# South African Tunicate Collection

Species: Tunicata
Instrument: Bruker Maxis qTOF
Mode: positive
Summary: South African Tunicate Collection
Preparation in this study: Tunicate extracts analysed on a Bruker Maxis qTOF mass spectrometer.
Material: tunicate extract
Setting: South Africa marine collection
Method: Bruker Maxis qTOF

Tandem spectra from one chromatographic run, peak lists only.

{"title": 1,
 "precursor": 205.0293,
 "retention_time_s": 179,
 "peak_list": [[195.131, 8], [187.101, 6], [186.030, 6], [181.033, 10], [165.021, 7], [164.028, 8], [163.019, 100], [145.007, 46], [139.021, 11], [128.953, 9], [106.991, 7], [102.996, 12], [101.015, 7], [98.977, 11]]}

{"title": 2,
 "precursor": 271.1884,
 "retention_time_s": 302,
 "peak_list": [[271.188, 100], [269.220, 7], [269.057, 11], [253.139, 7], [251.219, 7], [251.089, 5], [250.140, 8], [241.111, 8], [205.075, 8], [172.182, 9], [165.095, 8]]}

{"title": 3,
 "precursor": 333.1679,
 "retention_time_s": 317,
 "peak_list": [[333.168, 100], [331.193, 7], [331.153, 8], [327.158, 5], [308.904, 5], [301.190, 6], [283.148, 7], [271.140, 6], [265.104, 6], [193.049, 4], [163.114, 17], [150.063, 4], [149.059, 14], [137.058, 6], [119.082, 6], [105.879, 5], [97.060, 6]]}

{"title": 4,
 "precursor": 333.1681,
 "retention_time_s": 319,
 "peak_list": [[333.169, 100], [331.148, 8], [315.164, 5], [313.191, 6], [290.888, 7], [282.075, 7], [255.097, 7], [255.052, 7], [235.098, 4], [233.082, 7], [225.120, 7], [221.082, 5], [213.052, 7], [202.119, 7], [185.071, 7], [180.041, 7], [163.112, 5], [152.134, 9], [149.060, 5], [147.084, 9], [105.030, 10]]}

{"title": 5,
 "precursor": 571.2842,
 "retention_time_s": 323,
 "peak_list": [[569.315, 6], [559.808, 7], [513.152, 5], [422.225, 8], [353.077, 8], [338.104, 5], [337.245, 10], [337.106, 12], [335.177, 8], [334.172, 7], [333.167, 44], [333.123, 5], [330.142, 6], [279.094, 7], [263.123, 5], [262.113, 21], [261.111, 100]]}

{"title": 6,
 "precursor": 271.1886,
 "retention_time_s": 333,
 "peak_list": [[271.189, 100], [269.207, 7], [269.171, 6], [262.138, 6], [254.230, 5], [253.112, 10], [251.135, 4], [229.143, 5], [217.210, 4], [211.089, 4], [175.080, 5]]}

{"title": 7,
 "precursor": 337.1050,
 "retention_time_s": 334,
 "peak_list": [[337.105, 100], [335.222, 12], [335.187, 19], [335.125, 10], [334.168, 5], [313.135, 12], [293.169, 11], [235.058, 5], [230.066, 6], [227.149, 5], [95.088, 6]]}

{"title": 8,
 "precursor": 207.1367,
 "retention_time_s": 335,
 "peak_list": [[207.136, 59], [205.130, 27], [194.136, 45], [192.173, 34], [178.159, 26], [163.111, 42], [163.017, 26], [160.121, 30], [159.055, 41], [153.134, 41], [137.063, 42], [133.098, 32], [126.091, 100], [125.949, 37], [125.092, 35], [124.073, 30], [121.086, 63], [121.013, 32], [120.079, 32], [119.088, 34], [112.076, 43], [97.062, 39]]}

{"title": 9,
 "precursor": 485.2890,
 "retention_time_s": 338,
 "peak_list": [[485.293, 39], [483.346, 12], [475.270, 8], [470.286, 34], [468.323, 7], [467.319, 16], [466.316, 74], [449.306, 10], [448.305, 48], [431.299, 20], [430.295, 65], [414.272, 8], [413.284, 29], [412.283, 100], [338.257, 20], [337.253, 41], [320.246, 16], [319.244, 17], [309.262, 9], [304.195, 7], [261.106, 15], [227.179, 11], [227.145, 16], [213.166, 7], [209.139, 18], [185.078, 10], [184.074, 8], [158.082, 9]]}

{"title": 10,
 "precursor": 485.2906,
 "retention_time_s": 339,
 "peak_list": [[485.293, 34], [483.227, 12], [476.275, 12], [474.263, 11], [471.291, 13], [470.292, 61], [468.323, 12], [467.319, 40], [466.317, 100], [449.306, 12], [448.307, 46], [432.304, 12], [431.294, 16], [430.293, 67], [413.274, 26], [412.286, 75], [338.259, 20], [337.252, 63], [319.242, 27], [283.199, 10], [261.114, 11], [229.156, 11], [228.142, 11], [227.144, 21], [213.163, 17], [211.145, 11], [197.134, 16], [184.078, 10]]}

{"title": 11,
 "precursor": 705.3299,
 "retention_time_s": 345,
 "peak_list": [[691.349, 9], [653.290, 24], [598.219, 6], [597.227, 29], [541.164, 33], [523.163, 8], [505.142, 24], [487.206, 7], [486.221, 7], [485.209, 16], [484.209, 41], [483.206, 100], [469.223, 9], [431.164, 7], [413.153, 11], [394.110, 7], [393.113, 26], [376.106, 7], [375.101, 28], [357.097, 13], [297.102, 40], [280.091, 23], [279.092, 60], [262.084, 11], [261.081, 47], [163.110, 28], [149.059, 12], [107.049, 7]]}

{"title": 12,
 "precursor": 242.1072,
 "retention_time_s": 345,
 "peak_list": [[240.176, 42], [240.154, 87], [235.100, 56], [235.070, 52], [225.157, 42], [225.074, 82], [223.032, 71], [222.120, 38], [205.017, 100], [200.970, 47], [189.059, 79], [184.073, 96], [181.121, 48], [167.072, 36], [161.027, 37], [151.139, 54], [149.055, 79], [109.968, 62], [107.049, 39]]}

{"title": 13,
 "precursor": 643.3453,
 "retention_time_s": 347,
 "peak_list": [[505.247, 2], [483.250, 2], [449.239, 3], [421.228, 4], [349.142, 5], [337.106, 22], [336.193, 2], [335.182, 13], [334.171, 24], [333.168, 100], [331.192, 4], [331.159, 2], [326.241, 3], [318.303, 2], [312.187, 3], [311.180, 2], [297.099, 3], [279.095, 4], [277.114, 3], [261.087, 2], [209.121, 2], [209.068, 3], [178.997, 3], [167.115, 3], [161.131, 6]]}

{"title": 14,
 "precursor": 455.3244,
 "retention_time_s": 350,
 "peak_list": [[455.325, 34], [453.322, 5], [452.325, 13], [452.225, 4], [439.186, 3], [397.253, 3], [291.277, 3], [290.270, 8], [261.116, 3], [249.145, 3], [235.167, 4], [233.074, 4], [229.130, 4], [186.083, 4], [185.075, 14], [184.074, 100], [166.063, 5], [125.005, 9]]}

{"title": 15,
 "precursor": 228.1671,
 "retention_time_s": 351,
 "peak_list": [[228.165, 4], [226.256, 3], [226.152, 6], [225.151, 2], [225.102, 3], [219.161, 15], [210.834, 3], [210.157, 7], [209.155, 6], [199.231, 3], [196.135, 3], [193.155, 3], [189.127, 3], [185.080, 10], [184.968, 2], [184.074, 100], [182.134, 3], [175.070, 3], [166.164, 3], [151.149, 3], [133.988, 3], [127.003, 3], [125.002, 8], [113.053, 15], [95.088, 2]]}

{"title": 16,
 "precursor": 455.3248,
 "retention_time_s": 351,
 "peak_list": [[455.327, 26], [453.325, 3], [452.327, 4], [272.256, 3], [233.070, 2], [186.077, 3], [185.074, 4], [184.074, 100], [125.000, 12]]}

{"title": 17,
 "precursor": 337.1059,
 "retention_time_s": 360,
 "peak_list": [[337.104, 100], [335.294, 6], [335.184, 21], [335.103, 2], [318.175, 3], [317.251, 3], [317.214, 2], [297.114, 5], [293.178, 9], [278.097, 3], [267.235, 3], [235.174, 3], [223.152, 2], [189.004, 3], [185.080, 3], [184.073, 5], [178.109, 3], [173.097, 2], [147.085, 3], [145.124, 4], [135.079, 3], [107.088, 3]]}

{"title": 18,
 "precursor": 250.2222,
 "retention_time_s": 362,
 "peak_list": [[250.221, 100], [248.238, 17], [248.208, 33], [248.123, 17], [235.093, 25], [233.190, 33], [206.159, 22], [205.176, 21], [192.148, 17], [189.092, 18], [185.922, 32], [179.103, 29], [174.986, 22], [167.962, 23], [164.127, 19], [163.027, 25], [151.113, 38], [150.092, 20], [149.907, 22], [147.082, 21], [137.097, 28], [136.088, 32], [135.072, 22], [128.062, 29], [124.998, 17], [123.069, 22], [109.067, 26], [100.883, 21]]}

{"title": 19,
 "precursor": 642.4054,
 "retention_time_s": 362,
 "peak_list": [[642.406, 19], [535.206, 8], [419.090, 6], [399.076, 7], [337.105, 45], [336.199, 11], [335.182, 35], [334.169, 35], [333.167, 100], [331.196, 13], [331.143, 6], [318.314, 8], [315.112, 5], [277.104, 6], [238.118, 8], [237.114, 13], [149.058, 11]]}

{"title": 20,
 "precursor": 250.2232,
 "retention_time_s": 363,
 "peak_list": [[250.222, 100], [248.232, 15], [248.208, 24], [248.181, 18], [248.134, 15], [235.172, 14], [233.186, 15], [233.153, 15], [222.098, 23], [217.194, 21], [209.082, 26], [205.201, 17], [203.180, 22], [189.128, 16], [189.098, 16], [171.123, 19], [165.133, 30], [156.089, 27], [149.961, 23], [149.097, 21], [140.102, 21], [137.094, 28], [137.064, 18], [136.092, 33], [130.078, 30], [123.078, 15], [107.098, 21]]}

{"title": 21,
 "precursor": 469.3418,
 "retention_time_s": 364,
 "peak_list": [[469.338, 41], [467.337, 13], [467.280, 6], [466.335, 22], [422.257, 7], [413.165, 10], [410.262, 6], [375.226, 10], [355.158, 6], [338.273, 6], [337.119, 11], [333.173, 6], [313.099, 9], [310.270, 6], [304.294, 10], [292.266, 7], [286.288, 7], [249.146, 6], [246.110, 6], [245.113, 8], [204.043, 9], [185.083, 6], [184.074, 100], [169.013, 9], [149.131, 8], [125.003, 8]]}

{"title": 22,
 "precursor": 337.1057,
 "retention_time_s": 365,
 "peak_list": [[337.106, 100], [335.290, 10], [335.185, 88], [320.227, 3], [317.180, 5], [315.117, 2], [293.173, 4], [291.047, 2], [278.110, 2], [249.936, 3], [242.190, 3], [237.148, 2], [233.851, 2], [225.114, 4], [222.116, 2], [220.109, 3], [212.017, 2], [205.083, 5], [184.077, 2], [179.089, 2], [157.104, 2], [126.003, 3], [121.037, 2], [113.070, 2], [103.064, 3]]}

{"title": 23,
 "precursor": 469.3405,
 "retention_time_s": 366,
 "peak_list": [[469.338, 66], [467.332, 10], [466.340, 18], [454.313, 7], [386.689, 10], [377.294, 8], [356.227, 9], [341.157, 12], [337.092, 9], [335.189, 7], [331.661, 8], [312.998, 8], [311.188, 6], [305.291, 8], [304.279, 7], [304.003, 9], [262.252, 8], [262.068, 8], [253.128, 8], [247.136, 12], [239.122, 7], [186.079, 6], [185.074, 8], [184.073, 100], [157.082, 11], [149.097, 8], [125.001, 13], [118.003, 10]]}

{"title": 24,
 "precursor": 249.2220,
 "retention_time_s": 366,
 "peak_list": [[249.222, 100], [247.202, 5], [247.171, 4], [247.132, 9], [231.141, 5], [205.161, 6], [184.072, 11], [177.122, 13], [175.111, 5], [175.077, 5], [165.128, 7], [163.019, 5], [149.129, 6], [149.093, 11], [136.086, 16], [135.080, 7], [131.092, 6], [115.110, 4], [105.078, 7]]}

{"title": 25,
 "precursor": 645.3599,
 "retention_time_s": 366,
 "peak_list": [[643.413, 6], [642.407, 6], [545.734, 3], [534.544, 3], [419.174, 3], [339.169, 3], [338.108, 10], [337.286, 3], [337.105, 70], [336.183, 19], [335.182, 70], [334.172, 29], [333.168, 100], [331.162, 4], [318.302, 3], [317.176, 4], [311.189, 4], [305.013, 3], [301.290, 4], [300.290, 4], [295.191, 5], [282.281, 3], [281.116, 3], [277.106, 5], [267.200, 3], [220.108, 5], [149.062, 3], [116.073, 3]]}

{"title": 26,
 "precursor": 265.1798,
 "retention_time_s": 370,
 "peak_list": [[265.182, 100], [263.235, 30], [263.205, 12], [251.164, 9], [250.154, 19], [245.117, 12], [235.129, 17], [222.152, 7], [209.157, 8], [209.116, 16], [205.146, 6], [203.149, 8], [195.120, 7], [192.155, 7], [191.141, 6], [184.074, 10], [179.144, 8], [177.126, 8], [177.104, 7], [175.115, 7], [163.112, 16], [163.020, 6], [153.058, 6], [151.118, 8], [150.099, 6], [139.084, 8], [121.050, 7], [105.038, 7]]}

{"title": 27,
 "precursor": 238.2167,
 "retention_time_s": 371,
 "peak_list": [[238.218, 100], [236.203, 12], [235.202, 3], [221.086, 4], [220.204, 6], [220.141, 3], [219.175, 3], [209.065, 5], [206.200, 3], [198.981, 3], [196.204, 2], [185.078, 3], [184.072, 10], [182.159, 3], [177.167, 5], [173.070, 4], [165.056, 3], [163.082, 4], [138.091, 5], [126.093, 6], [125.080, 3], [123.047, 3], [122.095, 8], [113.051, 4], [109.073, 4], [108.079, 3], [94.066, 3]]}

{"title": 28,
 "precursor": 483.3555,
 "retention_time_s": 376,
 "peak_list": [[483.355, 61], [481.357, 22], [481.271, 13], [481.222, 4], [480.352, 25], [425.118, 4], [424.117, 8], [333.172, 16], [330.151, 4], [326.039, 3], [319.305, 5], [318.302, 12], [311.183, 4], [308.034, 4], [302.295, 3], [275.072, 5], [270.278, 4], [270.123, 5], [237.118, 4], [209.116, 5], [197.085, 5], [185.078, 11], [184.074, 100], [171.100, 4], [136.038, 5], [125.001, 9], [104.108, 4], [86.095, 6]]}

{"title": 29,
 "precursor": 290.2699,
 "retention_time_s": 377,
 "peak_list": [[290.269, 100], [288.294, 6], [288.242, 4], [288.208, 3], [275.165, 4], [273.262, 9], [273.129, 4], [272.259, 32], [270.127, 5], [255.245, 7], [254.247, 20], [249.066, 4], [245.190, 3], [237.109, 11], [236.237, 8], [225.238, 3], [224.276, 5], [224.240, 3], [209.115, 6], [191.116, 4], [183.116, 3], [175.133, 4], [137.094, 4], [135.080, 6]]}

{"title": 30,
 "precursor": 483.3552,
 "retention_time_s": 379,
 "peak_list": [[483.357, 26], [481.358, 12], [480.351, 15], [425.127, 4], [422.119, 3], [337.098, 2], [333.164, 8], [323.166, 2], [319.302, 4], [318.301, 10], [297.097, 4], [282.283, 3], [269.254, 4], [265.138, 3], [261.159, 3], [237.107, 4], [233.077, 2], [231.128, 3], [212.118, 3], [191.082, 3], [185.078, 8], [184.074, 100], [184.035, 3], [173.075, 2], [159.009, 3], [125.003, 6]]}

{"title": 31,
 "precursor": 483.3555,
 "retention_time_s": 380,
 "peak_list": [[483.359, 16], [481.360, 10], [480.354, 10], [463.312, 2], [334.168, 3], [333.165, 4], [319.305, 4], [318.300, 6], [301.283, 2], [300.292, 2], [282.283, 3], [270.281, 3], [233.080, 2], [185.076, 6], [184.074, 100], [171.097, 6], [125.000, 8]]}

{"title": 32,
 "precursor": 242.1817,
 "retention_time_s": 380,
 "peak_list": [[242.183, 15], [233.178, 11], [227.131, 3], [225.100, 8], [224.200, 6], [224.174, 17], [223.166, 3], [209.057, 4], [200.972, 6], [198.143, 4], [186.079, 4], [185.077, 6], [184.074, 100], [166.157, 4], [164.073, 6], [159.955, 3], [124.999, 15], [113.054, 16], [101.012, 5], [98.990, 5]]}

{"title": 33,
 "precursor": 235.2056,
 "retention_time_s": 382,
 "peak_list": [[235.205, 100], [233.119, 30], [219.135, 22], [184.071, 37], [181.083, 28], [179.144, 22], [178.155, 17], [175.077, 25], [173.097, 20], [163.117, 19], [163.071, 25], [161.133, 27], [157.012, 26], [149.064, 20], [140.130, 26], [134.097, 26], [133.064, 23], [126.095, 33], [124.076, 21], [122.096, 21], [121.101, 22], [110.917, 27], [110.059, 34], [95.085, 22]]}

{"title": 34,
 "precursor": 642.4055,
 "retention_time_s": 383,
 "peak_list": [[642.406, 60], [483.352, 3], [465.370, 4], [410.651, 3], [401.262, 4], [360.313, 7], [349.134, 4], [337.106, 58], [335.181, 4], [334.172, 21], [333.168, 100], [332.188, 4], [324.297, 3], [319.306, 7], [318.302, 19], [315.193, 3], [315.156, 3], [311.182, 5], [301.292, 3], [300.291, 8], [294.173, 3], [282.275, 11], [255.114, 4], [237.145, 3], [206.103, 7], [186.083, 3], [184.078, 3], [150.066, 6]]}

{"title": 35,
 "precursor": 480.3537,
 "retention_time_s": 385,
 "peak_list": [[480.352, 20], [319.304, 2], [318.300, 7], [300.290, 4], [282.279, 4], [185.076, 4], [184.074, 100], [166.061, 2], [125.000, 9]]}

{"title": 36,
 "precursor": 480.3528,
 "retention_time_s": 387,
 "peak_list": [[480.352, 32], [333.176, 2], [319.303, 3], [318.301, 11], [300.296, 3], [283.281, 2], [282.279, 7], [256.263, 2], [224.114, 3], [185.073, 6], [184.075, 100], [170.082, 2], [166.064, 2], [125.000, 9]]}

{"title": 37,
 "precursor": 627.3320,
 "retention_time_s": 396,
 "peak_list": [[613.339, 4], [491.233, 3], [400.231, 3], [397.264, 3], [379.179, 3], [339.109, 2], [338.106, 8], [337.104, 64], [336.178, 3], [335.186, 9], [334.171, 27], [334.103, 2], [333.165, 100], [331.195, 4], [329.171, 3], [317.172, 13], [315.191, 3], [315.158, 4], [313.203, 4], [299.109, 4], [295.191, 4], [277.100, 4], [268.142, 3], [233.762, 3], [225.028, 2], [221.281, 3], [158.033, 3], [121.001, 3]]}

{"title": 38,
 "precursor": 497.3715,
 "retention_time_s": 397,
 "peak_list": [[497.369, 31], [495.366, 9], [495.246, 10], [415.245, 7], [371.192, 7], [359.261, 6], [337.135, 7], [332.311, 5], [318.175, 5], [317.171, 8], [267.199, 7], [261.204, 5], [261.114, 7], [253.221, 7], [237.094, 7], [185.076, 11], [184.073, 100], [131.085, 7], [124.999, 9], [104.077, 5]]}

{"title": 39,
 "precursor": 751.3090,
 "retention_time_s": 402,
 "peak_list": [[439.198, 11], [438.279, 4], [438.198, 46], [437.195, 100], [436.171, 4], [416.221, 3], [338.105, 4], [337.102, 10], [241.055, 4]]}

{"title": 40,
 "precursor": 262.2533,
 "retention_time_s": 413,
 "peak_list": [[262.254, 100], [260.242, 3], [250.131, 4], [247.200, 6], [247.133, 5], [220.145, 5], [219.132, 9], [203.149, 4], [188.163, 5], [184.075, 8], [168.132, 4], [163.113, 3], [148.114, 7], [135.101, 3], [134.096, 19], [125.002, 4], [122.072, 4], [121.087, 14], [108.082, 3], [106.039, 4]]}

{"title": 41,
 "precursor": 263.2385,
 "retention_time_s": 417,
 "peak_list": [[263.238, 100], [261.219, 14], [261.189, 14], [261.147, 22], [261.114, 12], [258.123, 14], [243.062, 10], [241.043, 11], [233.118, 11], [229.121, 12], [219.209, 11], [213.076, 10], [209.119, 10], [205.161, 21], [184.963, 10], [164.145, 10], [163.081, 11], [152.969, 11], [151.077, 14], [148.113, 25], [137.098, 10], [135.079, 14], [134.093, 15], [123.082, 20], [122.071, 16], [121.088, 25], [120.085, 10], [95.049, 12]]}

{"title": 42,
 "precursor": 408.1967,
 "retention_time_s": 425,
 "peak_list": [[408.198, 100], [390.182, 9], [367.164, 7], [336.143, 6], [335.153, 10], [329.112, 10], [311.106, 10], [293.096, 7], [283.070, 6], [275.094, 5], [274.067, 5], [273.057, 7], [255.045, 5], [247.094, 5], [245.154, 5], [235.170, 6], [219.175, 17], [203.169, 6], [203.142, 11], [201.125, 6], [187.114, 7], [181.163, 6], [169.101, 9], [161.062, 6], [149.067, 6], [147.079, 18], [145.098, 8], [107.052, 10]]}

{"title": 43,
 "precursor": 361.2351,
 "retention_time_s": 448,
 "peak_list": [[361.232, 100], [359.252, 37], [359.217, 26], [357.169, 23], [346.331, 22], [337.128, 38], [319.204, 24], [303.155, 27], [287.160, 25], [285.151, 21], [164.079, 22], [163.076, 71], [121.008, 46], [105.033, 60]]}

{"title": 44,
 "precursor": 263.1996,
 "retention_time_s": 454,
 "peak_list": [[263.200, 100], [261.230, 48], [261.184, 64], [261.140, 44], [261.112, 50], [252.202, 31], [250.149, 27], [248.233, 27], [247.205, 42], [243.182, 22], [243.136, 22], [241.120, 33], [234.218, 48], [221.149, 30], [209.120, 30], [205.121, 27], [204.188, 22], [181.051, 43], [177.131, 31], [161.100, 31], [133.093, 25], [126.094, 59], [124.076, 73], [122.097, 45], [121.103, 22], [108.081, 23], [107.086, 61]]}

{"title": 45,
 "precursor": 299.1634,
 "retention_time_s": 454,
 "peak_list": [[299.162, 100], [297.125, 3], [284.124, 3], [283.202, 2], [282.281, 3], [281.245, 3], [280.245, 3], [279.234, 3], [278.247, 5], [275.169, 2], [265.257, 2], [261.099, 2], [257.247, 4], [251.214, 2], [245.085, 6], [241.123, 4], [226.136, 3], [219.210, 2], [187.155, 3], [185.083, 2], [184.093, 4], [150.995, 3], [123.115, 2]]}

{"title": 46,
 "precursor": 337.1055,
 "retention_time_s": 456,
 "peak_list": [[337.107, 100], [335.296, 3], [335.255, 7], [335.176, 3], [335.131, 10], [312.167, 4], [299.163, 5], [273.224, 5], [266.254, 3], [253.235, 5], [246.227, 4], [221.119, 10], [197.139, 4], [187.110, 3], [164.088, 3], [161.131, 4], [161.095, 3], [147.081, 4]]}

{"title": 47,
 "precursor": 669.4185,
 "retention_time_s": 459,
 "peak_list": [[669.415, 100], [667.352, 2], [665.451, 5], [513.299, 4], [496.275, 4], [463.217, 3], [391.283, 5], [379.274, 4], [369.175, 4], [365.135, 7], [361.235, 2], [337.106, 9], [321.152, 4], [310.150, 4], [251.828, 4], [199.096, 3], [187.152, 4]]}

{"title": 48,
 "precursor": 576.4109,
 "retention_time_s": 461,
 "peak_list": [[576.409, 92], [573.436, 21], [560.388, 36], [559.376, 85], [539.327, 19], [425.177, 11], [402.218, 18], [367.134, 20], [366.142, 29], [365.138, 93], [351.201, 14], [347.164, 16], [337.095, 23], [317.213, 24], [306.038, 17], [302.171, 13], [302.137, 15], [301.140, 100], [278.221, 17], [277.215, 15], [261.180, 18], [250.917, 18], [231.886, 19], [205.083, 15], [184.066, 16], [177.106, 25], [121.065, 27]]}

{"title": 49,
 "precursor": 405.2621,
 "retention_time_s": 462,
 "peak_list": [[405.260, 100], [403.237, 5], [403.128, 2], [385.221, 2], [379.210, 2], [356.091, 3], [342.063, 3], [293.136, 4], [257.149, 3], [233.152, 2], [189.135, 3], [184.072, 2], [179.145, 2], [163.075, 2], [66.907, 3]]}

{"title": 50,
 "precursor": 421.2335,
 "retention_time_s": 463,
 "peak_list": [[421.235, 100], [419.248, 9], [418.253, 6], [406.309, 5], [405.201, 5], [383.259, 6], [365.122, 5], [352.684, 6], [345.169, 5], [341.309, 5], [341.112, 7], [319.186, 5], [294.224, 6], [258.154, 7], [246.130, 7], [243.209, 6], [210.205, 6], [184.071, 7], [182.187, 8], [166.091, 7], [149.020, 5], [146.981, 10], [101.064, 7]]}

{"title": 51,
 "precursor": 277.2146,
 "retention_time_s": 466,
 "peak_list": [[277.214, 11], [275.232, 3], [275.201, 3], [275.160, 6], [267.150, 3], [261.219, 3], [223.097, 3], [219.132, 2], [219.053, 2], [217.126, 3], [205.092, 4], [191.071, 3], [168.136, 2], [168.031, 6], [163.112, 2], [161.060, 4], [150.051, 2], [150.027, 7], [149.024, 100], [147.121, 3], [137.095, 2], [136.933, 2], [122.097, 4], [121.027, 8], [105.070, 2], [103.003, 2], [62.980, 3], [54.074, 3]]}
